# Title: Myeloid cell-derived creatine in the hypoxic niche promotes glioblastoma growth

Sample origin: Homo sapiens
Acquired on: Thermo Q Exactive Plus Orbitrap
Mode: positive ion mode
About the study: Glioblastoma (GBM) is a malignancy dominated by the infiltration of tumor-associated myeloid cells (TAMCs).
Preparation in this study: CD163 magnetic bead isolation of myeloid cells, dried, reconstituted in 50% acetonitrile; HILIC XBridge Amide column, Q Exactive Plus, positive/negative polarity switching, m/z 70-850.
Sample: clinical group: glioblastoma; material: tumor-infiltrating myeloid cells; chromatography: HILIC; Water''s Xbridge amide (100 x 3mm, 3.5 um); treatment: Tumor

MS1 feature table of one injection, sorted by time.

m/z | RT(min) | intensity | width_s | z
75.0634 | 6.65 | 1.6e4 | 11 | -
211.9842 | 6.68 | 1.5e5 | 31 | -
68.0496 | 6.68 | 1.1e4 | 12 | -
60.0576 | 6.71 | 3.4e4 | 20 | -
174.0106 | 6.71 | 2.1e4 | 29 | -
83.0400 | 6.71 | 1.6e4 | 29 | -
150.1124 | 6.74 | 1.1e5 | 8 | -
152.9830 | 6.74 | 3.0e4 | 26 | -
61.0480 | 6.74 | 1.4e4 | 20 | -
102.1277 | 6.78 | 1.5e4 | 14 | -
725.5266 | 6.78 | 1.4e4 | 18 | -
733.9952 | 6.81 | 2.2e5 | 24 | -
737.9895 | 6.81 | 1.2e5 | 22 | -
716.0233 | 6.81 | 8.4e4 | 24 | -
503.0506 | 6.81 | 6.8e4 | 12 | -
739.9860 | 6.81 | 6.2e4 | 24 | -
450.0477 | 6.81 | 4.5e4 | 12 | -
283.0498 | 6.81 | 4.4e4 | 12 | -
714.0268 | 6.81 | 4.2e4 | 24 | -
724.0106 | 6.81 | 2.8e4 | 22 | -
257.1791 | 6.81 | 1.4e4 | 14 | -
553.0591 | 6.84 | 2.1e5 | 14 | -
552.0604 | 6.84 | 2.1e5 | 12 | -
499.0568 | 6.84 | 2.1e5 | 14 | -
735.9923 | 6.84 | 1.9e5 | 24 | -
79.2287 | 6.84 | 1.8e5 | 14 | -
446.0536 | 6.84 | 1.8e5 | 14 | 1
501.0535 | 6.84 | 1.7e5 | 14 | -
731.9981 | 6.84 | 1.7e5 | 24 | -
497.0596 | 6.84 | 1.7e5 | 12 | -
340.0471 | 6.84 | 1.6e5 | 14 | -
338.0500 | 6.84 | 1.6e5 | 12 | -
444.0564 | 6.84 | 1.6e5 | 12 | -
607.0608 | 6.84 | 1.6e5 | 10 | 1
554.0569 | 6.84 | 1.6e5 | 12 | -
79.0068 | 6.84 | 1.5e5 | 14 | -
79.4506 | 6.84 | 1.5e5 | 14 | -
551.0620 | 6.84 | 1.4e5 | 12 | -
605.0632 | 6.84 | 1.3e5 | 12 | -
875.0700 | 6.84 | 1.3e5 | 10 | 1
177.0434 | 6.84 | 1.3e5 | 12 | -
874.0720 | 6.84 | 1.2e5 | 12 | -
179.0405 | 6.84 | 1.1e5 | 14 | -
606.0616 | 6.84 | 1.1e5 | 10 | -
873.0735 | 6.84 | 1.1e5 | 12 | -
872.0747 | 6.84 | 1.0e5 | 12 | -
555.0554 | 6.84 | 9.6e4 | 12 | -
718.0209 | 6.84 | 9.4e4 | 24 | -
79.2274 | 6.84 | 9.4e4 | 14 | -
336.0530 | 6.84 | 9.0e4 | 16 | -
550.0633 | 6.84 | 8.8e4 | 10 | -
79.0055 | 6.84 | 8.2e4 | 14 | -
79.6725 | 6.84 | 7.7e4 | 12 | -
78.7849 | 6.84 | 7.5e4 | 10 | -
79.4492 | 6.84 | 7.5e4 | 14 | -
660.0637 | 6.84 | 7.1e4 | 10 | -
871.0758 | 6.84 | 7.1e4 | 12 | -
393.0506 | 6.84 | 6.8e4 | 12 | -
720.0178 | 6.84 | 6.8e4 | 26 | -
285.0470 | 6.84 | 6.7e4 | 12 | -
342.0442 | 6.84 | 6.5e4 | 12 | -
870.0773 | 6.84 | 6.2e4 | 10 | -
556.0532 | 6.84 | 6.0e4 | 10 | 1
658.0651 | 6.84 | 5.8e4 | 16 | -
391.0533 | 6.84 | 5.7e4 | 12 | -
723.0510 | 6.84 | 5.6e4 | 12 | -
603.0654 | 6.84 | 5.4e4 | 10 | -
662.0584 | 6.84 | 5.4e4 | 10 | -
604.0647 | 6.84 | 5.4e4 | 10 | -
656.0679 | 6.84 | 5.1e4 | 12 | -
287.0440 | 6.84 | 5.0e4 | 10 | -
181.0373 | 6.84 | 4.4e4 | 12 | -
495.0626 | 6.84 | 4.3e4 | 12 | -
78.7836 | 6.84 | 3.9e4 | 10 | -
79.6711 | 6.84 | 3.9e4 | 12 | -
473.5540 | 6.84 | 3.5e4 | 8 | -
419.5525 | 6.84 | 3.0e4 | 14 | -
723.5300 | 6.84 | 3.0e4 | 14 | -
79.8943 | 6.84 | 2.9e4 | 12 | -
389.0561 | 6.84 | 2.9e4 | 12 | -
472.5551 | 6.84 | 2.9e4 | 10 | -
563.5228 | 6.84 | 2.9e4 | 18 | -
728.0040 | 6.84 | 2.7e4 | 22 | -
664.0576 | 6.84 | 2.6e4 | 8 | -
505.0482 | 6.84 | 2.6e4 | 8 | -
420.5509 | 6.84 | 2.2e4 | 12 | -
722.5323 | 6.84 | 2.1e4 | 18 | -
79.8931 | 6.84 | 1.9e4 | 12 | -
78.5630 | 6.84 | 1.8e4 | 8 | -
130.0498 | 6.88 | 1.6e5 | 12 | -
173.0920 | 6.88 | 7.0e4 | 14 | -
339.0480 | 6.88 | 5.5e4 | 10 | -
171.0764 | 6.88 | 5.4e4 | 12 | -
722.0151 | 6.88 | 5.2e4 | 26 | -
442.0596 | 6.88 | 3.8e4 | 14 | -
220.1179 | 6.88 | 3.6e4 | 14 | -
148.0604 | 6.88 | 3.0e4 | 12 | -
395.0473 | 6.88 | 2.9e4 | 12 | -
153.0658 | 6.88 | 2.8e4 | 74 | -
724.5284 | 6.88 | 2.4e4 | 16 | -
